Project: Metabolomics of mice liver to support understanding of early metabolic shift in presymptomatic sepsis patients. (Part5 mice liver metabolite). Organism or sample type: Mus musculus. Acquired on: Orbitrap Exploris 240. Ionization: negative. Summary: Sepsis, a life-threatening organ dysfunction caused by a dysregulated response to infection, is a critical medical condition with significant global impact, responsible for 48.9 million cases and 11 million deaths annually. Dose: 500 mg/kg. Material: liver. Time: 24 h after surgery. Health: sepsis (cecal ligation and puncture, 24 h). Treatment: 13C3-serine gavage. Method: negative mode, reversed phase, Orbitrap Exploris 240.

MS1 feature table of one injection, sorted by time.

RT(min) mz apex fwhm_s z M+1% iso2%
12.77 127.942 5.1e4 30 - - -
12.79 339.807 5.8e4 75 - - -
12.83 223.901 1.4e5 7 - - -
12.90 349.867 6.2e4 14 - - -
12.93 102.933 8.3e4 5 - - -
12.94 219.951 1.2e5 23 - - -
12.99 536.166 7.4e4 8 - - -
13.00 200.859 1.7e5 3 - - -
13.00 429.266 5.9e4 7 - - -
13.00 490.112 5.1e4 6 - - -
13.01 464.164 3.7e5 7 1 31 34
13.01 477.141 1.7e5 7 1 29 31
13.01 766.054 1.3e5 7 1 36 -
13.01 756.025 7.0e4 5 - - -
13.01 620.123 5.1e4 5 - - -
13.02 474.192 1.7e5 6 1 30 -
13.02 487.170 9.5e4 6 1 31 -
13.02 526.137 5.7e4 7 - - -
13.08 212.921 5.1e4 11 - - -
13.10 223.901 1.2e5 14 - - -
13.10 171.947 5.5e4 26 - - -
13.11 235.827 5.9e4 5 - - -
13.15 219.951 1.3e5 24 - - -
13.18 278.890 5.4e4 142 - - -
13.22 270.971 5.8e4 12 - - -
13.23 146.884 5.0e4 37 - - -
13.28 200.859 1.2e5 4 - - -
13.28 312.836 6.8e4 8 - - -
13.29 223.901 1.2e5 11 - - -
13.30 102.934 8.7e4 26 - - -
13.32 210.867 5.4e4 93 - - -
13.33 223.901 1.0e5 3 - - -
13.38 518.161 5.8e4 6 - - -
13.38 327.233 5.7e4 7 - - -
13.39 102.934 8.3e4 5 - - -
13.39 610.810 5.0e4 30 - - -
13.40 223.901 1.1e5 7 - - -
13.41 462.878 6.2e4 10 - - -
13.48 212.921 5.2e4 21 - - -
13.55 219.951 1.5e5 28 - - -
13.56 133.907 1.9e5 107 - - -
13.56 223.901 1.3e5 29 - - -
13.62 527.808 5.8e4 11 - - -
13.62 597.790 5.2e4 10 - - -
13.63 738.767 5.0e4 44 - - -
13.64 200.859 2.8e5 3 - - -
13.67 747.692 5.3e4 152 - - -
13.72 462.878 6.8e4 14 - - -
13.72 191.932 5.2e4 16 - - -
13.74 115.921 3.9e5 3 - - -
13.74 98.939 2.9e5 3 - - -
13.74 99.926 2.8e5 6 - - -
13.74 145.924 2.0e5 3 - - -
13.74 134.895 2.0e5 5 - - -
13.74 212.911 1.7e5 5 - - -
13.74 102.933 1.5e5 18 - - -
13.74 183.856 1.4e5 3 - - -
13.74 83.931 1.1e5 5 - - -
13.74 235.827 8.7e4 4 - - -
13.74 304.915 5.6e4 6 - - -
13.74 120.908 5.5e4 6 - - -
13.74 201.867 5.5e4 11 - - -
13.77 225.799 5.4e4 5 - - -
13.78 241.914 1.0e5 3 - - -
13.78 312.837 6.1e4 7 - - -
13.79 212.921 6.7e4 30 - - -
13.83 200.859 2.0e5 3 - - -
13.83 500.784 7.8e4 3 - - -
13.83 142.929 6.9e4 11 - - -
13.93 200.859 3.2e5 3 - - -
13.93 338.874 1.9e5 3 - - -
13.93 212.911 1.5e5 3 - - -
13.93 241.914 1.4e5 3 - - -
13.93 183.856 1.0e5 3 - - -
13.93 350.858 7.1e4 3 - - -
13.93 201.866 6.4e4 3 - - -
13.93 124.891 5.3e4 42 - - -
13.93 280.869 5.1e4 5 - - -
13.94 312.836 5.2e4 7 - - -
13.98 102.933 7.1e4 5 - - -
14.02 304.915 5.9e4 4 - - -
14.04 219.951 1.1e5 7 - - -
14.06 102.933 7.9e4 6 - - -
14.08 338.874 3.0e5 3 - - -
14.08 500.784 2.5e5 4 - - -
14.08 515.824 2.2e5 3 - - -
14.08 212.911 2.2e5 3 - - -
14.08 183.856 2.0e5 3 - - -
14.08 223.901 1.5e5 12 - - -
14.08 241.914 1.4e5 3 - - -
14.08 235.827 1.3e5 5 - - -
14.08 498.785 1.2e5 3 - - -
14.08 350.858 1.2e5 5 - - -
14.08 561.866 1.2e5 3 - - -
14.08 527.808 1.1e5 3 - - -
14.08 262.858 9.3e4 3 - - -
14.08 597.790 9.0e4 2 - - -
14.08 175.962 8.3e4 14 - - -
14.08 550.800 7.4e4 5 - - -
14.08 280.869 6.3e4 4 - - -
14.08 142.929 5.5e4 15 - - -
14.08 342.825 5.2e4 24 - - -
14.08 251.915 5.0e4 13 - - -
14.14 136.984 6.0e4 47 - - -
14.16 462.878 6.5e4 7 - - -
14.20 223.901 1.4e5 11 - - -
14.20 147.939 5.2e4 43 - - -
14.24 372.901 5.0e4 29 - - -
14.27 162.934 5.4e4 34 - - -
14.31 411.880 6.5e4 15 - - -
14.35 200.859 1.2e5 5 - - -
14.41 175.962 6.4e4 27 - - -
14.41 446.103 6.3e4 18 - - -
14.42 413.195 2.1e5 13 - - -
14.42 223.902 1.4e5 12 - - -
14.43 450.184 1.6e5 12 - - -
14.43 402.163 1.2e5 13 - - -
14.43 470.198 8.0e4 13 1 44 -
14.43 712.459 6.9e4 9 1 42 -
14.44 464.164 2.3e5 13 1 23 31
14.44 460.213 1.9e5 13 1 29 -
14.44 454.135 1.5e5 15 - - -
14.44 383.190 1.2e5 13 - - -
14.44 456.132 1.0e5 13 - - -
14.44 487.170 6.3e4 15 - - -
14.44 440.156 6.3e4 13 - - -
14.44 452.181 5.1e4 11 - - -
14.45 474.193 3.5e5 13 1 28 -
14.45 633.167 7.3e4 11 - - -
14.45 445.239 5.7e4 9 - - -
14.45 575.125 5.6e4 14 - - -
14.45 503.155 5.2e4 14 - - -
14.46 444.106 8.6e4 16 - - -
14.47 473.191 7.3e4 10 - - -
14.47 442.152 5.6e4 13 - - -
14.48 223.901 9.4e4 4 - - -
14.52 425.170 2.3e5 13 1 32 -
14.52 200.859 1.3e5 3 - - -
14.52 304.915 5.9e4 7 - - -
14.53 235.827 5.2e4 7 - - -
14.61 223.902 1.5e5 15 - - -
14.63 294.954 5.3e4 38 - - -
14.65 175.962 5.5e4 19 - - -
14.80 500.785 6.8e4 5 - - -
